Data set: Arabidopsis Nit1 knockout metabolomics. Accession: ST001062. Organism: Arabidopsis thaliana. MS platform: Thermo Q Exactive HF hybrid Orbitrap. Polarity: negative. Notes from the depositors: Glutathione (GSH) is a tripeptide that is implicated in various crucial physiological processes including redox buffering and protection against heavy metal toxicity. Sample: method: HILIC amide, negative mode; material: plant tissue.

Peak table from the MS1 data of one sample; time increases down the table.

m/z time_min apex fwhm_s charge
414.846 9.17 6.6e5 3 -
512.823 9.17 3.7e5 4 -
182.012 9.18 1.6e6 3 -
95.812 9.18 2.7e5 4 -
78.955 9.18 2.4e5 6 -
270.039 9.18 2.4e5 2 -
172.061 9.19 1.9e6 3 -
164.956 9.19 3.9e5 9 -
461.152 9.20 4.2e5 2 -
176.019 9.20 3.0e5 3 -
61.987 9.20 4.0e6 3 -
96.971 9.20 2.8e6 6 -
96.951 9.20 1.7e6 4 -
96.973 9.20 1.2e6 4 -
96.965 9.20 1.0e6 3 -
513.123 9.20 8.7e5 2 -
96.974 9.20 6.2e5 5 -
254.070 9.20 4.2e5 2 -
571.129 9.22 2.8e5 2 -
473.152 9.23 7.8e5 3 1
174.937 9.23 1.0e6 2 -
96.952 9.23 8.8e5 2 -
176.894 9.23 3.0e5 2 -
96.959 9.24 1.6e6 2 -
194.894 9.25 4.5e5 4 -
314.906 9.25 1.2e6 10 -
412.883 9.25 9.5e5 9 -
91.002 9.26 2.0e6 12 -
96.959 9.26 1.5e6 3 -
101.023 9.26 7.8e5 2 -
154.061 9.26 6.5e5 3 -
406.076 9.26 3.4e5 6 -
261.073 9.26 2.7e5 6 -
96.965 9.27 3.4e5 2 -
140.982 9.28 8.3e5 3 -
293.045 9.29 1.7e6 3 1
300.049 9.29 1.3e6 5 1
398.026 9.29 9.0e5 4 1
308.099 9.29 6.3e5 8 -
196.894 9.29 6.1e5 8 -
155.065 9.29 5.8e5 2 -
263.041 9.29 5.2e5 3 1
112.985 9.30 3.9e5 4 -
203.067 9.31 1.1e6 3 1
101.023 9.31 9.3e5 2 -
301.044 9.31 4.0e5 2 -
185.056 9.31 2.7e5 3 -
128.034 9.32 2.3e6 6 -
305.045 9.32 1.8e6 6 -
252.039 9.32 1.3e6 4 1
276.989 9.32 6.7e5 4 -
275.089 9.32 5.4e5 2 -
455.991 9.32 5.1e5 4 1
209.030 9.32 4.8e5 5 1
235.046 9.32 3.7e5 6 -
293.029 9.32 3.4e5 8 -
273.025 9.32 3.3e5 6 1
263.018 9.32 3.1e5 9 -
232.046 9.32 3.0e5 6 -
225.004 9.32 2.9e5 4 -
369.085 9.32 2.9e5 2 -
553.968 9.32 2.8e5 4 -
101.023 9.33 9.2e5 9 -
159.964 9.33 8.5e5 10 -
154.974 9.35 9.4e5 3 -
537.063 9.36 6.4e5 2 -
387.115 9.36 4.0e6 2 1
439.086 9.36 3.9e6 2 1
341.109 9.36 2.4e6 2 1
231.932 9.36 6.5e5 6 -
87.007 9.37 3.1e5 34 -
496.179 9.38 9.2e5 2 -
515.221 9.38 4.2e5 2 -
507.157 9.38 3.3e5 1 -
71.012 9.38 3.2e5 4 -
188.056 9.39 4.5e5 5 -
241.092 9.39 4.0e5 7 -
328.174 9.39 4.0e5 2 -
170.355 9.39 3.5e5 2 -
187.083 9.39 2.7e5 2 -
502.286 9.39 2.6e5 2 -
156.077 9.40 3.7e6 3 1
393.222 9.40 3.6e6 2 1
567.334 9.40 3.5e6 2 1
179.055 9.40 3.1e6 4 1
271.082 9.40 2.7e6 4 1
236.100 9.40 2.5e6 4 1
209.066 9.40 1.7e6 4 -
695.441 9.40 1.7e6 2 1
163.060 9.40 1.1e6 5 1
253.057 9.40 7.8e5 4 1
105.018 9.40 4.9e5 5 -
193.035 9.40 4.6e5 4 -
219.110 9.40 3.5e5 2 -
175.919 9.40 3.3e5 3 -
266.088 9.40 2.8e5 3 -
232.167 9.40 2.5e5 3 -
132.079 9.40 2.5e5 4 -
410.212 9.41 1.6e6 3 1
445.193 9.41 1.1e6 5 -
154.998 9.41 7.9e5 5 -
356.171 9.41 3.1e5 4 -
369.198 9.41 3.1e5 4 -
172.479 9.41 2.6e5 4 -
584.324 9.43 1.6e6 4 1
135.048 9.43 1.5e6 5 -
619.306 9.43 1.1e6 5 1
146.965 9.43 9.2e5 2 -
165.078 9.43 3.7e5 2 -
195.100 9.43 3.6e5 4 -
195.041 9.43 3.2e5 4 -
165.048 9.43 3.1e5 4 -
607.247 9.43 2.7e5 2 -
271.050 9.43 2.5e5 15 -
355.089 9.44 3.1e5 2 -
241.012 9.45 1.3e6 2 -
566.158 9.45 2.8e6 2 1
549.168 9.45 1.8e6 2 1
677.274 9.45 3.1e5 2 -
601.140 9.46 4.9e5 3 1
273.038 9.47 1.1e6 2 1
242.078 9.47 3.2e5 3 -
254.015 9.47 2.9e5 17 -
274.105 9.48 8.0e5 2 -
101.023 9.48 7.8e5 5 -
78.958 9.48 7.5e5 8 -
299.096 9.48 3.0e5 8 -
282.065 9.49 2.8e5 2 1
151.006 9.51 4.7e5 3 -
334.126 9.51 3.2e5 3 -
159.964 9.52 5.8e5 4 -
247.057 9.53 4.9e5 3 -
181.947 9.53 3.9e5 12 -
146.965 9.53 3.2e6 4 -
194.946 9.53 1.0e6 7 -
176.935 9.53 5.4e5 7 -
217.991 9.53 3.3e5 7 -
271.105 9.53 3.3e5 4 -
250.018 9.53 3.3e5 7 -
258.039 9.56 3.1e6 2 1
115.003 9.56 2.6e6 11 -
147.029 9.56 1.5e6 11 -
135.029 9.56 1.4e6 16 -
151.006 9.56 1.1e6 10 -
175.024 9.56 5.0e5 15 -
89.023 9.56 4.8e5 17 -
294.083 9.56 4.5e5 6 1
71.012 9.56 3.7e5 13 -
351.141 9.56 2.9e5 2 -
149.008 9.56 2.5e5 14 -
357.000 9.57 9.1e5 5 1
134.017 9.58 1.1e6 3 -
223.046 9.58 6.3e5 15 -
289.033 9.59 1.2e6 4 1
202.119 9.59 2.8e5 3 -
459.136 9.60 4.1e5 2 1
260.089 9.60 3.9e5 4 1
422.088 9.61 8.9e5 2 1
147.029 9.64 7.6e5 12 -
404.105 9.65 1.2e6 2 1
387.115 9.65 5.6e5 2 1
341.109 9.65 2.5e5 3 1
112.984 9.66 5.5e5 14 -
342.088 9.66 4.1e5 4 1
662.103 9.68 3.6e5 3 1
540.054 9.68 2.6e5 2 1
305.045 9.69 1.6e6 16 1
129.018 9.69 6.4e5 15 -
203.019 9.69 4.8e5 15 -
231.932 9.69 4.6e5 25 -
89.023 9.69 3.8e5 3 -
325.078 9.69 3.5e5 4 -
232.046 9.69 2.9e5 15 -
453.066 9.70 3.5e5 5 1
418.084 9.70 2.9e5 4 -
319.031 9.71 3.8e5 17 1
357.000 9.71 1.2e6 4 1
322.018 9.71 6.8e5 4 1
301.020 9.71 3.1e5 9 1
399.046 9.71 3.1e5 2 -
519.053 9.72 3.4e6 3 1
615.119 9.72 7.4e5 3 1
78.958 9.72 4.0e5 10 -
481.060 9.72 2.9e5 3 1
541.035 9.72 2.5e5 3 -
355.089 9.74 2.1e6 4 1
500.102 9.74 3.1e5 2 1
593.090 9.75 1.3e6 2 1
689.156 9.75 2.5e5 2 -
667.127 9.75 1.1e6 2 1
83.265 9.75 2.7e5 2 -
447.004 9.76 1.1e6 2 -
372.967 9.76 4.1e5 2 1
469.033 9.76 2.5e5 2 -
114.932 9.77 2.1e6 2 -
334.975 9.77 1.4e6 2 1
308.996 9.77 4.3e5 2 -
113.935 9.77 3.1e5 3 -
269.055 9.80 2.2e6 4 1
132.029 9.80 7.7e5 8 -
643.174 9.81 3.3e5 3 1
96.968 9.82 2.1e6 3 -
147.029 9.82 7.1e5 3 -
135.029 9.82 6.4e5 6 -
221.030 9.83 2.7e6 5 1
606.076 9.83 1.0e6 2 1
101.023 9.83 9.8e5 21 -
129.018 9.83 5.9e5 4 1
89.023 9.83 3.4e5 8 -
209.030 9.83 1.6e6 4 1
146.965 9.83 1.6e6 5 -
261.073 9.83 6.4e5 5 1
260.125 9.83 6.2e5 2 -
181.947 9.83 3.4e5 5 -
302.136 9.83 2.8e5 6 1
289.116 9.84 5.7e5 2 -
318.998 9.85 1.8e6 2 -
89.023 9.85 2.8e5 4 -
356.990 9.85 2.7e5 3 -
79.956 9.87 7.7e5 3 -
97.221 9.87 6.1e5 2 -
198.918 9.87 5.7e5 4 -
178.912 9.87 5.6e5 3 -
198.927 9.87 5.2e5 4 -
194.182 9.87 4.2e5 2 -
95.802 9.87 4.1e5 4 -
96.698 9.87 3.9e5 2 -
549.053 9.87 2.4e5 2 -
97.958 9.88 3.8e6 3 -
97.963 9.88 8.0e5 3 -
96.697 9.88 6.7e5 2 -
259.839 9.88 5.6e5 4 -
218.905 9.88 4.2e5 6 -
195.676 9.88 3.9e5 3 -
95.804 9.88 3.7e5 3 -
197.922 9.88 2.9e5 3 -
198.292 9.89 2.6e5 4 -
191.643 9.90 2.7e5 4 -
128.034 9.91 2.1e6 36 -
314.877 9.91 7.6e5 5 -
232.883 9.91 5.2e5 6 -
336.859 9.92 6.0e5 6 -
330.842 9.92 3.3e5 5 -
348.815 9.92 2.6e5 4 -
91.003 9.95 1.7e6 3 -
115.003 9.95 6.4e5 3 -
231.931 9.95 3.0e5 2 -
165.040 9.96 4.1e6 3 1
318.998 9.96 2.8e6 1 1
191.019 9.96 1.8e6 2 -
195.050 9.96 1.0e6 2 1
221.030 9.96 7.7e5 2 -
306.998 9.96 6.9e5 1 -
293.019 9.96 5.6e5 1 -
209.030 9.96 5.5e5 2 -
149.045 9.96 5.3e5 3 -
147.029 9.96 4.7e5 2 -
305.045 9.96 4.2e5 2 -
259.013 9.96 3.6e5 2 -
263.008 9.96 3.2e5 2 -
314.865 9.96 3.1e5 2 -
282.953 9.96 2.9e5 2 -
261.073 9.96 2.8e5 2 -
565.049 9.97 3.9e6 2 1
96.968 9.97 1.2e6 7 -
275.041 9.97 4.8e5 2 -
159.978 9.98 1.8e6 1 -
418.043 9.98 4.8e5 3 1
259.023 9.98 4.5e5 4 -
114.988 9.99 3.5e6 2 1
101.023 9.99 8.8e5 4 1
164.934 9.99 4.8e5 4 1
100.932 9.99 3.5e5 4 -
114.988 10.00 3.5e6 3 1
130.983 10.00 2.2e6 3 1
302.136 10.00 2.0e6 3 1
386.940 10.00 5.2e5 4 -
165.939 10.00 3.5e5 4 1
148.968 10.00 3.4e5 4 -
284.125 10.00 3.0e5 2 -
131.983 10.00 2.9e5 3 -
262.930 10.00 2.8e5 3 1
387.941 10.00 2.5e5 3 -
70.997 10.00 2.4e5 2 1
324.105 10.01 2.7e5 3 1
279.921 10.01 3.1e5 4 -
224.909 10.02 2.5e5 7 -
182.929 10.03 9.2e5 5 1
96.968 10.06 1.0e6 2 -
214.880 10.07 9.6e5 3 -
101.023 10.07 8.8e5 6 -
241.899 10.07 8.6e5 3 -
243.899 10.07 7.0e5 3 -
187.860 10.07 4.8e5 3 -
240.902 10.07 4.2e5 3 -
189.857 10.07 3.1e5 3 1
213.883 10.07 2.9e5 3 -
245.895 10.07 2.6e5 3 -
216.876 10.07 2.5e5 4 1
165.040 10.10 2.6e6 12 1
611.146 10.10 1.3e6 3 1
195.050 10.10 1.1e6 3 1
191.019 10.10 6.2e5 13 -
112.984 10.10 4.4e5 10 -
275.041 10.10 4.1e5 3 1
254.015 10.10 3.9e5 22 1
221.030 10.10 2.7e5 6 1
132.029 10.11 2.9e5 3 1
209.030 10.11 2.7e5 12 -
101.023 10.15 7.4e5 2 -
128.034 10.16 1.6e6 2 -
132.029 10.17 2.7e5 2 -
101.023 10.17 8.4e5 3 -
128.034 10.18 1.7e6 4 -
96.968 10.21 1.0e6 3 -
133.013 10.21 3.1e6 9 1
149.045 10.22 2.7e5 13 1
96.968 10.23 9.8e5 4 -
132.029 10.23 2.7e5 4 -
133.013 10.28 3.1e6 4 -
115.003 10.28 2.4e5 2 -
243.899 10.30 1.2e6 12 -
245.895 10.30 5.1e5 11 -
101.023 10.31 8.9e5 7 -
96.959 10.33 4.5e5 15 -
146.961 10.35 3.1e5 3 -
208.936 10.38 1.3e6 16 -
101.023 10.38 9.3e5 4 -
304.914 10.38 7.1e5 16 1
321.904 10.38 5.1e5 16 1
133.013 10.38 4.1e5 3 -
128.034 10.38 1.8e6 57 -
191.946 10.38 1.0e6 42 1
338.895 10.38 3.6e5 22 -
101.023 10.42 9.3e5 11 -
160.841 10.47 3.5e5 29 -
162.838 10.48 3.2e5 34 -
133.013 10.51 4.5e5 8 -
187.860 10.54 2.9e6 162 -
189.857 10.54 1.8e6 162 1
240.902 10.54 8.6e5 70 1
213.883 10.54 4.8e5 28 -
170.832 10.54 4.8e5 29 -
141.867 10.54 3.4e5 12 -
168.835 10.54 3.3e5 29 -
215.880 10.54 2.7e5 142 -
172.829 10.54 2.4e5 30 1
191.855 10.60 2.8e5 154 -
101.023 10.65 8.7e5 2 -
96.968 10.66 7.4e5 3 -
199.849 10.66 6.9e5 64 -
141.867 10.66 3.1e5 7 -
201.847 10.68 3.0e5 64 -
112.985 10.70 4.7e5 3 -
243.899 10.71 1.3e6 212 -
96.968 10.72 6.9e5 3 -
197.852 10.80 1.4e6 66 -
195.855 10.80 1.1e6 66 -
101.023 10.80 9.2e5 3 -
245.895 10.80 4.9e5 208 -
96.968 10.82 6.2e5 3 -
112.984 10.89 5.4e5 4 -
101.023 10.93 9.2e5 8 -
191.019 10.97 1.1e6 145 1
133.013 10.97 1.0e6 29 1
96.968 10.97 6.8e5 17 -
224.909 10.97 5.3e5 124 -
132.867 10.97 2.6e5 5 -
101.023 10.98 8.4e5 4 -
101.023 11.02 8.6e5 3 -
101.023 11.12 9.6e5 8 -
112.984 11.12 6.1e5 24 -
132.867 11.12 2.7e5 2 -
168.886 11.17 1.2e6 40 -
101.023 11.17 9.2e5 2 -
132.867 11.20 2.4e5 5 -
128.034 11.21 1.8e6 13 -
133.013 11.21 6.6e5 12 -
224.871 11.21 4.5e5 85 -
96.969 11.22 6.0e5 2 -
222.874 11.24 5.1e5 86 -
122.893 11.24 2.7e5 54 -
96.968 11.30 6.3e5 3 -
161.045 11.39 2.5e5 65 -
112.984 11.41 5.9e5 52 -
133.013 11.41 5.5e5 2 -
133.013 11.43 5.7e5 13 -
103.919 11.43 2.6e5 6 -
190.928 11.51 5.5e5 90 -
132.867 11.53 2.8e5 12 -
101.023 11.54 9.1e5 39 -
146.938 11.54 4.5e5 96 -
178.977 11.61 6.7e5 39 -
154.973 11.61 2.7e5 18 -
180.973 11.62 9.7e5 38 1
213.916 11.67 3.0e5 87 -
103.919 11.68 3.0e5 12 -
206.972 11.70 5.2e5 40 -
154.973 11.70 3.0e5 21 -
256.955 11.70 2.5e5 45 -
